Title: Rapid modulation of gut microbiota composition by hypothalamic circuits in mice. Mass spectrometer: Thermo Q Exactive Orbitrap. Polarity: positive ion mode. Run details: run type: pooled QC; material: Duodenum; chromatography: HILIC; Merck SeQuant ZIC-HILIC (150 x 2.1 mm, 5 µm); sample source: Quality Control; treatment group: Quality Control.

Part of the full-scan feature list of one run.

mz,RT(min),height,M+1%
240.9669,11.60,1.7e6,-
510.0116,11.60,1.5e6,-
308.9543,11.60,1.2e6,-
199.9906,11.60,1.1e6,-
770.8507,11.60,1.1e6,17
104.9924,11.60,1.1e6,-
376.9417,11.60,1.0e6,-
105.0464,11.60,9.1e5,-
577.9991,11.60,8.9e5,-
65.0130,11.60,8.3e5,-
444.9293,11.60,7.1e5,-
512.9168,11.60,5.7e5,-
105.0132,11.60,3.7e5,-
105.0708,11.60,3.6e5,-
82.0264,11.60,2.9e5,-
269.9933,11.60,2.3e5,-
269.1129,11.60,1.6e5,-
80.9479,11.60,1.5e5,-
284.9099,11.60,1.2e5,-
133.0002,11.60,1.2e5,-
218.9198,11.60,1.1e5,-
337.9807,11.60,1.1e5,-
352.8976,11.60,8.2e4,-
838.8384,11.66,8.5e5,-
105.0381,11.66,7.1e5,-
348.0700,11.66,6.6e5,-
129.0658,11.66,6.0e5,-
370.0521,11.66,5.0e5,-
580.9041,11.66,4.6e5,-
90.9797,11.66,4.4e5,-
648.8913,11.66,2.4e5,-
90.9533,11.66,2.4e5,-
204.0356,11.66,2.2e5,-
216.9226,11.66,2.2e5,-
528.0092,11.66,2.0e5,-
158.9100,11.66,1.8e5,-
176.0658,11.66,1.7e5,-
178.9926,11.66,1.5e5,-
148.9354,11.66,1.3e5,-
272.0229,11.66,1.1e5,-
217.1046,11.66,1.1e5,-
473.9561,11.66,9.0e4,-
122.0578,11.66,8.5e4,-
68.0496,11.66,7.3e4,-
173.0433,11.66,6.4e4,-
64.0178,11.71,1.0e6,-
433.0925,11.71,9.2e5,-
114.0620,11.71,4.1e5,-
114.0619,11.71,3.8e5,-
105.0477,11.71,3.1e5,-
64.0195,11.71,1.9e5,-
135.0028,11.71,1.6e5,-
64.0191,11.71,1.3e5,-
105.0491,11.71,1.0e5,-
353.3239,11.71,8.7e4,-
243.9416,11.71,7.0e4,-
158.0965,11.71,6.9e4,-
76.0393,11.77,1.5e6,-
230.0956,11.77,1.2e6,10
252.0775,11.77,5.4e5,-
90.9802,11.77,3.3e5,-
158.9721,11.77,3.1e5,-
132.1131,11.77,1.2e5,-
115.0502,11.77,9.7e4,-
175.9542,11.77,7.9e4,-
169.0582,11.82,6.0e5,-
325.0426,11.82,1.6e5,-
171.0763,11.82,1.4e5,-
342.0694,11.82,8.8e4,-
90.0913,11.87,1.3e6,-
117.0658,11.93,1.9e6,3
77.0427,11.93,1.6e6,-
146.1651,11.93,2.7e5,-
236.1491,11.93,2.1e5,-
173.0784,11.93,1.8e5,-
140.0681,11.93,1.3e5,-
177.0246,11.98,1.4e6,-
150.0137,11.98,1.4e6,-
123.0552,11.98,1.2e6,9
191.1025,11.98,1.1e6,-
88.0757,11.98,9.5e5,-
166.0532,11.98,9.1e5,-
374.2030,11.98,5.9e5,-
170.0923,11.98,4.9e5,9
132.0655,11.98,4.0e5,-
77.0364,11.98,3.3e5,-
396.1852,11.98,1.8e5,-
81.0422,11.98,1.4e5,-
133.0986,11.98,1.2e5,-
179.1035,11.98,1.1e5,-
333.1763,11.98,9.6e4,-
217.1545,11.98,9.5e4,-
118.0817,11.98,8.4e4,-
122.0271,11.98,8.4e4,-
131.1180,11.98,8.1e4,-
129.0546,11.98,8.1e4,-
165.1022,11.98,5.4e4,-
98.0713,11.98,5.4e4,-
92.0369,11.98,5.3e4,-
153.1021,11.98,5.2e4,-
79.9897,12.03,1.5e6,-
60.0447,12.03,4.0e5,-
116.0342,12.03,3.5e5,-
87.0553,12.03,3.0e5,-
123.0917,12.03,2.3e5,-
132.1068,12.03,1.9e5,-
360.1873,12.03,1.7e5,-
119.0815,12.03,9.6e4,-
130.1086,12.03,7.3e4,-
276.1187,12.03,7.2e4,-
81.0336,12.03,6.0e4,-
203.1025,12.09,1.8e6,-
110.0570,12.09,1.5e6,-
139.0552,12.09,7.7e5,-
367.1431,12.09,7.1e5,-
88.0393,12.09,6.2e5,-
173.0209,12.09,5.2e5,-
236.0698,12.09,3.5e5,-
467.2974,12.09,3.3e5,-
341.1816,12.09,2.4e5,-
81.9879,12.09,1.8e5,-
327.1660,12.09,1.8e5,-
347.1920,12.09,1.8e5,-
190.1185,12.09,1.5e5,-
216.9848,12.09,1.4e5,-
195.0027,12.09,1.3e5,-
74.0236,12.09,1.3e5,-
246.0791,12.09,1.3e5,-
598.3186,12.09,1.2e5,-
289.1501,12.09,1.1e5,-
345.1751,12.09,9.1e4,-
133.0736,12.09,9.1e4,-
126.0218,12.09,7.8e4,-
98.9842,12.09,7.8e4,-
369.2128,12.09,7.6e4,-
479.2972,12.09,7.3e4,-
107.0604,12.09,5.1e4,-
86.0236,12.09,4.6e4,-
152.0819,12.09,4.2e4,-
100.0757,12.14,1.5e6,-
178.0085,12.14,3.3e5,-
120.1018,12.14,2.1e5,-
114.0332,12.14,1.8e5,-
248.1238,12.14,1.6e5,-
114.0912,12.14,1.5e5,-
434.2239,12.14,1.0e5,-
439.2660,12.14,9.0e4,-
155.0814,12.14,8.5e4,-
270.1054,12.14,7.1e4,-
137.1073,12.14,5.8e4,-
146.0600,12.14,5.8e4,-
300.2011,12.14,5.1e4,-
742.2966,12.14,4.5e4,-
131.0493,12.14,4.1e4,-
244.1289,12.19,1.1e6,-
568.2913,12.19,6.1e5,32
349.1713,12.19,2.3e5,-
148.0426,12.19,1.9e5,-
306.1291,12.19,1.8e5,-
98.0601,12.19,1.3e5,-
304.1499,12.19,1.1e5,-
135.0915,12.19,9.5e4,-
155.1178,12.19,6.2e4,-
402.1973,12.19,6.1e4,-
570.7982,12.19,5.3e4,-
146.0923,12.19,4.2e4,-
151.0865,12.19,4.1e4,-
90.0913,12.25,1.3e6,-
221.1130,12.25,6.3e5,-
114.0620,12.25,5.5e5,-
244.0942,12.25,4.5e5,-
121.0648,12.25,3.3e5,-
388.1725,12.25,2.5e5,-
329.2178,12.25,1.9e5,-
434.1871,12.25,1.4e5,-
166.0789,12.25,9.3e4,-
504.2810,12.25,7.7e4,-
387.2961,12.25,5.7e4,-
310.1128,12.25,5.6e4,-
107.0492,12.25,5.3e4,-
182.0303,12.25,4.0e4,-
218.1134,12.30,5.8e5,-
240.0953,12.30,2.8e5,-
114.0996,12.30,1.6e5,-
152.0220,12.30,1.2e5,-
420.2086,12.30,1.0e5,-
125.1074,12.30,8.4e4,-
103.0543,12.30,7.7e4,-
115.0725,12.30,7.1e4,-
786.5989,12.30,5.6e4,-
76.0218,12.30,4.8e4,-
204.0977,12.35,7.3e5,-
319.1608,12.35,7.2e5,-
249.1077,12.35,2.7e5,-
341.1429,12.35,2.6e5,-
407.2648,12.35,1.7e5,-
173.0920,12.35,1.3e5,-
485.3581,12.35,1.3e5,-
99.0553,12.35,6.9e4,-
175.1104,12.35,5.7e4,-
160.1331,12.35,5.6e4,-
437.1336,12.41,2.6e5,-
150.0759,12.41,2.0e5,-
110.0585,12.41,1.7e5,-
78.0460,12.41,1.5e5,-
107.9669,12.41,1.1e5,-
532.3235,12.41,8.5e4,-
154.0861,12.41,5.4e4,-
138.0662,12.41,4.6e4,-
472.3485,12.41,4.5e4,-
205.0818,12.46,2.9e5,-
425.2504,12.46,9.8e4,-
138.9952,12.46,4.8e4,-
209.9461,12.46,4.1e4,-
247.1649,12.51,3.0e5,-
276.1576,12.51,2.5e5,-
230.1133,12.51,2.4e5,-
528.2300,12.51,1.8e5,-
430.3020,12.51,1.5e5,-
229.1181,12.51,1.5e5,-
435.2714,12.51,1.3e5,-
382.2444,12.51,1.2e5,-
302.0630,12.51,1.0e5,-
533.3252,12.51,6.9e4,-
145.0971,12.51,6.5e4,-
168.0766,12.51,5.8e4,-
186.0760,12.51,5.1e4,-
226.1184,12.51,4.5e4,-
138.0549,12.51,4.1e4,-
640.4389,12.57,9.7e5,35
401.2866,12.57,6.1e5,21
522.2028,12.57,4.9e5,-
113.0709,12.57,3.4e5,-
204.0865,12.57,2.7e5,-
333.1401,12.57,2.1e5,-
469.2220,12.57,6.7e4,-
569.3256,12.57,5.4e4,-
95.0635,12.57,5.1e4,-
95.0563,12.57,5.0e4,-
90.0578,12.62,2.1e5,-
132.0978,12.62,2.0e5,-
114.0329,12.62,2.0e5,-
144.0655,12.62,1.9e5,-
190.1073,12.62,1.2e5,-
206.1173,12.62,9.2e4,-
166.0935,12.62,8.7e4,-
79.9899,12.68,9.6e5,-
114.0554,12.68,1.1e5,-
104.0529,12.68,5.7e4,-
128.1433,12.68,4.5e4,-
238.0448,12.73,1.7e6,-
198.0525,12.73,1.2e6,-
122.0811,12.73,6.7e5,-
498.3395,12.73,6.3e5,27
146.0922,12.73,3.2e5,-
129.1022,12.73,2.9e5,-
173.0209,12.73,2.4e5,-
98.9842,12.73,1.1e5,-
415.2909,12.73,1.0e5,-
90.0321,12.73,7.7e4,-
301.1501,12.73,6.1e4,-
179.0637,12.73,5.1e4,-
81.0337,12.73,4.2e4,-
155.0686,12.73,4.1e4,-
453.2816,12.78,1.7e6,24
100.0757,12.78,1.5e6,-
114.0625,12.78,6.8e5,-
79.0291,12.78,6.0e5,-
248.1238,12.78,5.3e5,-
268.0941,12.78,4.4e5,-
83.0578,12.78,4.3e5,-
249.6733,12.78,4.0e5,-
610.3555,12.78,2.6e5,-
489.2299,12.78,2.2e5,-
470.3332,12.78,1.6e5,-
305.1451,12.78,1.0e5,-
451.2660,12.78,8.8e4,-
234.1082,12.84,6.7e5,-
314.1230,12.84,5.5e5,-
276.1187,12.84,4.9e5,-
75.0634,12.84,3.2e5,-
113.1073,12.84,2.3e5,-
84.0444,12.84,1.8e5,-
124.0870,12.84,4.9e4,-
146.0811,12.89,1.4e6,-
137.0457,12.89,1.4e6,-
88.0757,12.89,8.8e5,5
522.2027,12.89,7.1e5,20
148.0968,12.89,4.5e5,-
75.0571,12.89,2.6e5,-
372.1872,12.89,1.4e5,-
162.0583,12.89,8.2e4,-
386.1851,12.89,7.3e4,-
205.0971,12.89,6.2e4,-
158.0679,12.89,6.0e4,-
171.1127,12.89,4.7e4,-
83.0680,12.89,4.4e4,-
62.0603,12.95,1.2e6,3
141.1134,12.95,1.1e6,-
177.0869,12.95,9.4e5,-
114.0625,12.95,5.7e5,-
126.0550,12.95,4.2e5,-
121.0648,12.95,4.2e5,-
121.0760,12.95,3.7e5,-
61.0287,12.95,3.4e5,-
110.0599,12.95,1.2e5,-
111.0554,12.95,1.2e5,-
175.1163,12.95,1.0e5,-
114.1276,12.95,1.0e5,-
106.0685,12.95,8.0e4,-
151.0865,12.95,7.6e4,-
143.1179,12.95,7.5e4,-
207.0975,13.00,1.3e6,8
266.1595,13.00,1.1e6,9
123.0552,13.00,1.0e6,-
133.0607,13.00,8.8e5,-
350.7335,13.00,7.9e5,-
358.2080,13.00,6.2e5,14
700.4602,13.00,6.0e5,-
60.0810,13.00,2.2e5,-
252.1439,13.00,1.7e5,-
114.0912,13.00,1.4e5,-
659.3864,13.00,8.3e4,-
414.1979,13.00,7.3e4,-
96.0574,13.00,5.8e4,-
114.0792,13.00,5.4e4,-
172.0716,13.00,5.4e4,-
335.1558,13.00,5.2e4,-
425.2503,13.00,4.8e4,-
240.9248,13.00,4.5e4,-
292.1137,13.00,4.4e4,-
100.0757,13.05,1.5e6,-
137.0458,13.05,1.4e6,-
133.1055,13.05,1.3e6,-
90.0913,13.05,1.3e6,-
169.0971,13.05,1.0e6,9
258.1098,13.05,6.6e5,-
517.7745,13.05,2.8e5,-
343.2084,13.05,2.6e5,-
152.0705,13.05,2.4e5,-
278.1344,13.05,1.8e5,-
415.1929,13.05,1.2e5,-
457.2765,13.05,1.1e5,-
655.3681,13.05,1.0e5,-
358.1720,13.05,7.7e4,-
228.1284,13.05,7.1e4,-
145.9854,13.05,6.7e4,-
228.1956,13.05,6.6e4,-
81.0643,13.05,5.9e4,-
202.1186,13.05,4.2e4,-
439.2662,13.11,3.7e5,16
114.0983,13.11,2.3e5,-
142.9480,13.11,2.0e5,-
235.0923,13.11,1.8e5,-
444.3175,13.11,6.1e4,-
127.0502,13.11,4.4e4,-
204.0978,13.16,4.5e5,-
319.1245,13.16,1.4e5,-
248.1238,13.21,7.4e5,-
430.3021,13.21,1.7e5,-
110.0598,13.21,9.6e4,-
469.2764,13.21,9.3e4,-
434.7798,13.21,7.2e4,-
107.9670,13.21,6.5e4,-
167.0127,13.21,5.2e4,-
94.0620,13.26,1.2e6,-
227.1249,13.26,9.3e5,-
90.0580,13.26,5.7e5,-
88.1121,13.26,4.2e5,-
138.1157,13.26,4.0e5,-
401.2867,13.26,3.2e5,-
90.0576,13.26,3.0e5,-
87.0441,13.26,2.9e5,-
77.0912,13.26,2.0e5,-
90.0781,13.26,1.9e5,-
123.0969,13.26,1.7e5,-
90.0322,13.26,1.7e5,-
92.1102,13.26,1.7e5,-
119.0833,13.26,1.6e5,-
103.0865,13.26,1.4e5,-
368.2288,13.26,1.3e5,-
167.0832,13.26,9.8e4,-
142.1168,13.26,9.7e4,-
158.1174,13.26,8.9e4,-
155.0751,13.26,7.1e4,-
75.0756,13.26,6.9e4,-
344.2276,13.26,5.2e4,-
373.2806,13.32,5.6e5,17
484.3242,13.32,1.6e5,-
601.3336,13.32,1.6e5,-
168.1230,13.32,1.0e5,-
184.9855,13.32,1.0e5,-
156.1383,13.32,8.9e4,-
116.0663,13.32,8.3e4,-
117.1023,13.32,5.4e4,-
126.0914,13.32,4.9e4,-
114.0742,13.37,1.4e5,-
139.1235,13.37,6.0e4,-
70.0652,13.43,3.4e5,-
152.0541,13.43,2.4e5,-
